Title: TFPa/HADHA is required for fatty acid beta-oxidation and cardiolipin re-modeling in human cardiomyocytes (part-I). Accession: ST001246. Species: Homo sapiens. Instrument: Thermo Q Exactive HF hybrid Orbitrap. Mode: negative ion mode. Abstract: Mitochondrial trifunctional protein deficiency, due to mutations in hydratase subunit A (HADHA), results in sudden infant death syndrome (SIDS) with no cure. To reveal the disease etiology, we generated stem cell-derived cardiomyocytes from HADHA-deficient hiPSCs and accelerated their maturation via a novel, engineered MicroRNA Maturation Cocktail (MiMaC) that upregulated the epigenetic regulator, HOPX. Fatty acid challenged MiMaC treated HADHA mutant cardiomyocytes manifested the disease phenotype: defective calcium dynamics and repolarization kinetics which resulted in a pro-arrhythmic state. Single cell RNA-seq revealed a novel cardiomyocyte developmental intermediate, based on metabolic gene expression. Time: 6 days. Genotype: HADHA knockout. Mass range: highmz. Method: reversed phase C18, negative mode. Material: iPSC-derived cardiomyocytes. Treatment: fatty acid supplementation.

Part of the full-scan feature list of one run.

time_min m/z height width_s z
12.15 1251.9487 6.7e4 16 -
12.15 1375.1476 5.4e4 6 1
12.15 1209.9070 4.0e4 10 -
12.15 1453.1477 4.0e4 7 -
12.15 1266.9240 3.5e4 8 1
12.15 1308.9007 2.6e4 17 -
12.15 1310.9251 2.6e4 5 -
12.15 1210.2439 2.5e4 3 -
12.15 1358.1333 2.3e4 5 -
12.15 1254.2757 2.1e4 8 1
12.15 1448.1209 1.9e4 5 -
12.15 1338.9970 9.8e4 12 -
12.15 1317.0149 8.0e4 13 -
12.15 1558.6899 4.4e4 10 -
12.15 1242.8710 4.3e4 8 1
12.15 1544.6739 3.5e4 11 -
12.15 1319.9726 3.3e4 10 -
12.15 1466.0570 3.2e4 12 -
12.15 1383.0014 2.3e4 7 -
12.15 1398.0329 2.2e4 4 -
12.15 1531.6613 2.0e4 9 -
12.15 1352.1288 1.7e4 3 -
12.15 1288.9074 1.7e4 13 -
12.15 1374.9763 1.6e4 2 -
12.16 1211.2482 2.0e4 5 -
12.17 1208.8916 8.4e4 13 -
12.17 1283.9122 6.5e4 10 -
12.17 1239.0388 6.1e4 12 -
12.17 1241.8687 4.8e4 7 -
12.17 1308.9720 4.4e4 8 -
12.17 1379.9987 4.3e4 19 -
12.17 1244.8688 3.2e4 11 1
12.17 1265.9200 2.8e4 7 -
12.17 1210.9200 2.6e4 6 -
12.17 1438.1206 2.5e4 12 -
12.17 1252.2901 2.3e4 5 -
12.17 1234.9869 2.3e4 15 -
12.17 1548.2187 2.2e4 5 -
12.17 1312.9372 2.2e4 11 1
12.17 1450.1243 2.0e4 10 -
12.17 1465.0473 1.9e4 13 -
12.17 1437.1225 1.7e4 4 -
12.17 1326.1889 1.3e5 2 1
12.17 1339.9987 5.2e4 9 -
12.17 1226.9377 4.3e4 20 -
12.17 1418.1487 2.3e4 15 -
12.17 1268.8888 2.3e4 5 1
12.17 1382.0016 2.2e4 10 -
12.17 1505.1916 1.8e4 1 -
12.18 1422.0451 1.7e4 4 -
12.19 1346.1753 2.2e4 1 1
12.19 1356.2017 2.3e4 2 1
12.20 1309.9001 2.1e4 14 -
12.21 1316.0143 8.5e4 13 -
12.21 1400.1344 8.3e4 5 -
12.21 1223.9401 7.0e4 4 -
12.21 1318.0127 5.8e4 11 -
12.21 1586.7202 5.2e4 9 1
12.21 1284.0794 3.8e4 4 -
12.21 1302.0586 3.7e4 16 1
12.21 1684.4068 3.6e4 5 -
12.21 1545.1954 3.2e4 3 1
12.21 1570.3131 3.1e4 2 -
12.21 1537.1811 2.9e4 3 1
12.21 1564.2040 2.8e4 10 1
12.21 1280.0004 2.8e4 18 1
12.21 1227.9445 2.5e4 5 -
12.21 1580.1317 2.5e4 5 1
12.21 1310.9516 2.5e4 2 -
12.21 1338.3630 2.1e4 2 -
12.21 1596.4788 2.1e4 1 1
12.21 1489.2048 2.0e4 3 -
12.21 1293.9416 2.0e4 11 -
12.21 1310.3352 1.8e4 7 -
12.21 1490.0696 1.7e4 2 -
12.21 1388.0474 1.1e5 7 1
12.21 1405.0788 1.0e5 13 -
12.21 1666.3912 9.8e4 5 -
12.21 1519.1672 9.0e4 16 -
12.21 1668.3941 8.9e4 28 1
12.21 1229.9803 8.6e4 17 -
12.21 1238.0383 7.5e4 5 -
12.21 1284.9171 7.2e4 10 1
12.21 1399.1692 6.0e4 18 -
12.21 1231.9853 5.7e4 17 1
12.21 1446.1809 5.7e4 7 -
12.21 1600.7356 5.7e4 7 1
12.21 1477.1190 5.7e4 11 1
12.21 1391.0615 5.4e4 10 -
12.21 1403.1366 4.8e4 18 -
12.21 1488.2262 4.8e4 5 -
12.21 1320.9741 4.5e4 11 1
12.21 1544.2466 4.5e4 1 -
12.21 1307.9695 4.3e4 5 -
12.21 1216.9681 3.8e4 21 1
12.21 1311.9377 3.7e4 5 -
12.21 1318.0844 3.5e4 7 -
12.21 1452.1462 3.4e4 13 -
12.21 1614.2733 3.3e4 5 -
12.21 1643.3587 3.3e4 14 -
12.21 1547.2351 3.3e4 2 -
12.21 1504.2143 3.3e4 3 -
12.21 1703.3344 3.2e4 3 -
12.21 1572.3179 3.2e4 3 -
12.21 1309.9649 3.2e4 10 -
12.21 1572.7040 3.0e4 2 1
12.21 1461.1614 3.0e4 2 -
12.21 1287.9126 2.9e4 13 -
12.21 1393.0893 2.9e4 10 -
12.21 1481.1473 2.8e4 5 -
12.21 1467.0626 2.8e4 6 -
12.21 1439.1234 2.6e4 8 -
12.21 1296.3181 2.5e4 5 1
12.21 1720.3581 2.4e4 2 -
12.21 1286.0835 2.4e4 12 -
12.21 1502.1370 2.4e4 9 -
12.21 1295.3402 2.3e4 5 -
12.21 1497.1402 2.2e4 2 -
12.21 1532.2307 2.1e4 15 -
12.21 1598.1579 2.1e4 8 1
12.21 1536.2948 2.1e4 1 -
12.21 1495.1250 2.0e4 9 -
12.21 1253.2930 2.0e4 6 -
12.21 1424.1143 1.9e4 5 -
12.21 1351.9933 1.9e4 12 -
12.21 1341.0091 1.9e4 12 -
12.21 1357.9633 1.8e4 8 -
12.21 1455.1422 1.8e4 5 -
12.21 1726.3566 1.7e4 7 -
12.21 1271.2652 1.7e4 4 -
12.21 1541.1929 1.7e4 2 -
12.21 1397.0307 1.7e4 5 -
12.21 1938.1103 1.7e4 8 -
12.23 1362.0158 3.4e4 4 -
12.23 1412.1021 2.9e4 4 -
12.23 1210.2794 2.8e4 6 -
12.23 1294.3374 2.3e4 4 -
12.23 1505.1577 2.2e4 1 -
12.23 1445.1806 1.1e5 21 -
12.23 1434.1233 7.8e4 14 1
12.23 1522.1769 6.3e4 17 -
12.23 1222.2775 4.9e4 5 1
12.23 1286.9153 4.8e4 16 -
12.23 1392.0820 3.8e4 14 -
12.23 1252.9698 3.1e4 10 1
12.23 1462.1632 2.5e4 4 -
12.23 1449.1233 2.2e4 6 -
12.23 1261.0590 2.1e4 6 -
12.23 1278.9941 2.0e4 9 -
12.23 1544.1943 1.9e4 1 -
12.23 1729.3612 1.7e4 11 -
12.23 1747.3745 1.7e4 5 -
12.23 1394.2504 8.2e4 1 1
12.23 1410.1151 7.3e4 12 -
12.23 1625.3453 7.1e4 20 -
12.23 1321.0544 4.4e4 10 -
12.23 1546.2453 4.1e4 4 -
12.23 1296.0326 3.8e4 8 -
12.23 1381.0038 3.6e4 7 -
12.23 1368.0677 3.5e4 10 -
12.23 1416.1474 3.0e4 13 1
12.23 1615.2755 2.7e4 4 -
12.23 1539.1895 2.7e4 11 -
12.23 1454.1461 2.5e4 10 -
12.23 1375.9799 2.4e4 2 -
12.23 1721.3642 2.2e4 4 -
12.23 1642.3578 2.0e4 7 -
12.23 1266.3282 1.9e4 1 -
12.23 1447.1709 1.8e4 12 -
12.23 1579.1322 1.7e4 10 -
12.23 1301.0639 1.6e4 4 -
12.24 1603.7433 1.9e4 4 -
12.24 1354.1285 1.7e4 4 -
12.24 1302.3029 1.7e4 4 -
12.24 1601.1741 1.6e4 10 -
12.24 1589.7300 1.6e4 6 -
12.24 1438.2755 3.4e4 2 1
12.26 1356.1203 3.2e4 4 -
12.26 1236.2941 2.5e4 4 1
12.26 1404.1384 2.5e4 4 -
12.26 1256.2465 2.1e4 5 -
12.26 1413.0997 1.9e4 10 -
12.26 1243.2352 1.8e4 10 -
12.27 1398.1661 5.2e4 9 -
12.27 1238.3139 4.7e4 4 1
12.27 1685.4109 4.5e4 18 1
12.27 1333.0944 3.4e4 13 -
12.27 1670.3951 2.9e4 20 -
12.27 1299.0095 2.8e4 4 -
12.27 1228.2216 2.2e4 5 1
12.27 1665.5479 2.0e4 1 -
12.27 1727.3562 2.0e4 7 -
12.27 1358.1322 1.9e4 4 -
12.27 1304.0615 1.9e4 8 -
12.27 1530.2279 1.8e4 4 1
12.27 1369.0649 1.8e4 9 -
12.27 1229.0224 1.7e4 11 -
12.27 1424.1282 1.7e4 3 1
12.27 1353.9921 1.7e4 4 -
12.27 1667.3933 1.1e5 25 -
